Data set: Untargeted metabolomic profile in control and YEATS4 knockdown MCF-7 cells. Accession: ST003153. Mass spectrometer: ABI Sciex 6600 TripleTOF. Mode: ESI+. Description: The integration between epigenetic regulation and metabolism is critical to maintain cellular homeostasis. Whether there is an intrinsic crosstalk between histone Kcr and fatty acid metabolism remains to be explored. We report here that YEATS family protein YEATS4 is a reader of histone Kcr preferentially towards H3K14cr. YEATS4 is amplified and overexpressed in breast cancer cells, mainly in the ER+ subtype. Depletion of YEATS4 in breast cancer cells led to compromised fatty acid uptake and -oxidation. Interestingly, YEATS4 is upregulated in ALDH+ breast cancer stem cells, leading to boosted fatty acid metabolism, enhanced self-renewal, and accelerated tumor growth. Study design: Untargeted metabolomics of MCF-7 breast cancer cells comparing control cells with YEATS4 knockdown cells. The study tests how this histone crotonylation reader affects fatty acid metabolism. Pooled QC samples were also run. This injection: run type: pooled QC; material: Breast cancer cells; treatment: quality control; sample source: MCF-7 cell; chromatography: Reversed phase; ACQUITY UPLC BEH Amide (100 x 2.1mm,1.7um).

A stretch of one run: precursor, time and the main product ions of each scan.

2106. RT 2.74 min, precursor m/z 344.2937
57.033 [6.7]
60.084 [6.7]
67.051 [3.3]
72.081 [3.3]
81.072 [6.7]
85.032 [100.0]
98.988 [10.0]
144.104 [13.4]
183.185 [6.7]
327.086 [10.0]

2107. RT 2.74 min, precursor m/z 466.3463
44.051 [4.5]
85.032 [4.5]
86.098 [7.9]
104.108 [35.0]
181.036 [7.5]
184.074 [7.5]
240.112 [16.2]
294.331 [6.0]
325.284 [6.0]
466.348 [100.0]

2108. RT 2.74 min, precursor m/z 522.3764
60.082 [1.2]
86.096 [3.4]
104.111 [51.9]
184.080 [100.0]
258.116 [1.3]
339.297 [1.2]
504.368 [9.5]
522.378 [69.6]

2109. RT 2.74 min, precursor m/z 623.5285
91.057 [1.6]
104.111 [15.0]
136.067 [1.6]
184.080 [51.6]
258.123 [1.6]
313.286 [1.6]
339.304 [2.2]
504.362 [19.3]
522.378 [100.0]
623.534 [20.7]

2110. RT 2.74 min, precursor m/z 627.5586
95.088 [8.3]
104.110 [8.3]
109.101 [8.3]
184.080 [8.3]
203.188 [6.2]
267.275 [6.2]
339.310 [6.2]
341.324 [55.4]
623.531 [24.2]
627.559 [100.0]

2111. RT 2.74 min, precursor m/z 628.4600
86.094 [3.0]
95.089 [6.0]
104.108 [30.5]
184.080 [35.8]
341.316 [10.8]
342.322 [11.7]
362.109 [4.5]
569.384 [4.5]
610.447 [8.0]
628.454 [100.0]

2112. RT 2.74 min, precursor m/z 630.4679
104.110 [29.5]
114.072 [11.8]
122.106 [11.8]
136.062 [17.7]
176.218 [11.8]
184.080 [23.6]
612.453 [17.7]
628.457 [29.5]
628.577 [17.7]
630.470 [100.0]

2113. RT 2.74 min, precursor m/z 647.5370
86.100 [1.5]
104.107 [1.5]
125.002 [1.5]
136.066 [14.7]
184.080 [100.0]
240.014 [1.5]
512.127 [11.4]
513.117 [3.0]
629.546 [1.5]
647.540 [16.0]

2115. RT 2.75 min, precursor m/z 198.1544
42.948 [14.9]
44.917 [14.9]
67.053 [14.9]
69.076 [14.9]
74.934 [100.0]
79.054 [14.9]
95.088 [14.9]
96.077 [14.9]
97.047 [14.9]
98.978 [44.7]

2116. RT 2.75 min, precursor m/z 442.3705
41.002 [18.1]
41.969 [18.1]
74.911 [18.1]
85.032 [54.3]
90.113 [18.1]
97.073 [18.1]
97.921 [18.1]
103.038 [18.1]
106.858 [18.1]
442.367 [100.0]

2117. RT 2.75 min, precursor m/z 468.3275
86.100 [2.0]
104.108 [1.5]
125.003 [1.5]
136.066 [4.6]
184.082 [100.0]
327.302 [1.5]

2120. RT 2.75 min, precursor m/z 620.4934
50.945 [17.1]
86.098 [17.1]
104.112 [56.9]
120.867 [17.1]
179.958 [17.1]
184.080 [91.8]
421.456 [17.1]
492.358 [42.7]
510.376 [100.0]
602.477 [17.1]

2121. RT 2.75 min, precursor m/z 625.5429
67.054 [3.0]
79.059 [3.0]
93.073 [3.0]
95.092 [3.0]
131.089 [5.1]
203.186 [4.7]
265.262 [5.9]
339.299 [26.9]
341.321 [3.7]
625.543 [100.0]

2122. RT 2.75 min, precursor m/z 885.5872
133.107 [4.6]
203.190 [6.9]
259.708 [4.6]
269.239 [4.6]
287.242 [4.6]
313.281 [4.6]
339.299 [13.2]
387.687 [4.6]
433.009 [4.6]
625.540 [100.0]

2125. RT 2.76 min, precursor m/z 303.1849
97.011 [40.8]
113.034 [27.2]
157.077 [27.2]
163.060 [27.2]
182.161 [100.0]
223.124 [27.2]
240.154 [40.8]
257.182 [27.2]
258.164 [40.8]
303.187 [40.8]

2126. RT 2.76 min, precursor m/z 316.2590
57.014 [4.4]
60.083 [13.1]
71.088 [4.4]
81.054 [4.4]
82.044 [4.4]
82.945 [4.4]
85.030 [100.0]
155.145 [8.7]
240.158 [8.7]
256.113 [13.1]

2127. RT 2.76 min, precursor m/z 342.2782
60.082 [26.2]
85.030 [100.0]
87.042 [5.2]
95.085 [5.2]
100.969 [5.2]
121.106 [10.5]
144.104 [10.5]
283.198 [10.5]
316.256 [10.5]
342.275 [10.5]

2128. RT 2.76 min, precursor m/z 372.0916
119.038 [1.3]
136.067 [100.0]
137.067 [1.9]
177.006 [1.3]
191.029 [1.6]
372.096 [1.6]

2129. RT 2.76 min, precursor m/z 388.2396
101.059 [17.3]
111.050 [10.4]
129.060 [27.7]
136.066 [100.0]
210.191 [79.2]
251.162 [10.4]
268.181 [35.7]
285.226 [13.8]
354.173 [10.4]
388.243 [13.8]

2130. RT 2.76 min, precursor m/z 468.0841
86.100 [2.7]
104.111 [1.4]
136.066 [9.5]
184.080 [100.0]
210.189 [1.4]
327.305 [2.5]

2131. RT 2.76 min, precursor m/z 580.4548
73.072 [4.9]
104.110 [44.8]
113.880 [4.9]
136.069 [14.7]
137.020 [4.9]
160.032 [4.9]
184.080 [100.0]
327.300 [9.8]
450.533 [9.8]
468.314 [9.8]

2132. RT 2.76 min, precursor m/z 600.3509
57.071 [8.3]
104.108 [35.0]
182.092 [12.5]
184.078 [20.8]
262.060 [46.8]
313.284 [12.5]
314.289 [12.5]
362.096 [26.9]
580.459 [12.5]
600.350 [100.0]

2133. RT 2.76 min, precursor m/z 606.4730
86.098 [5.6]
96.919 [3.8]
104.108 [57.6]
184.078 [36.6]
262.065 [3.8]
362.101 [3.8]
588.454 [10.8]
600.354 [13.5]
600.526 [5.6]
606.471 [100.0]

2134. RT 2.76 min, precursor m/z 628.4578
91.108 [9.6]
104.112 [38.3]
109.104 [9.6]
184.082 [38.3]
186.145 [19.1]
341.313 [28.7]
342.324 [47.8]
592.275 [19.1]
606.467 [100.0]
610.430 [28.7]

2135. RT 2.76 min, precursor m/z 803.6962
57.957 [14.7]
104.107 [14.7]
161.829 [14.7]
184.082 [100.0]
207.111 [14.7]
249.082 [14.7]
340.291 [14.7]
341.313 [29.5]
361.016 [14.7]
628.555 [58.9]

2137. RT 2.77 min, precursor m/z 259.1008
55.020 [23.0]
96.045 [38.4]
110.063 [23.0]
112.055 [23.0]
134.068 [23.0]
139.054 [100.0]
162.063 [23.0]
165.070 [23.0]
169.068 [23.0]
177.072 [30.7]

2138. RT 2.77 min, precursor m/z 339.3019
43.967 [50.0]
55.053 [50.0]
57.041 [50.0]
67.053 [50.0]
83.085 [100.0]
97.101 [100.0]
109.102 [100.0]
121.103 [100.0]
125.096 [100.0]
136.071 [100.0]

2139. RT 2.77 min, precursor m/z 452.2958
44.051 [11.0]
57.034 [11.0]
60.084 [11.0]
81.072 [11.0]
86.102 [16.6]
104.107 [54.9]
136.064 [16.6]
181.028 [22.1]
184.080 [16.6]
311.267 [100.0]

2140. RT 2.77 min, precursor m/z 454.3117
95.082 [6.2]
97.102 [6.2]
109.105 [6.2]
136.066 [9.3]
184.085 [6.2]
239.246 [6.2]
282.288 [9.3]
311.272 [9.3]
313.284 [100.0]
452.340 [12.4]

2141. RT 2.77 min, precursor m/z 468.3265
60.082 [1.1]
86.099 [2.7]
104.112 [1.1]
125.003 [2.2]
136.066 [7.3]
184.080 [100.0]
313.286 [1.4]
327.297 [1.4]
450.306 [1.4]
468.326 [1.7]
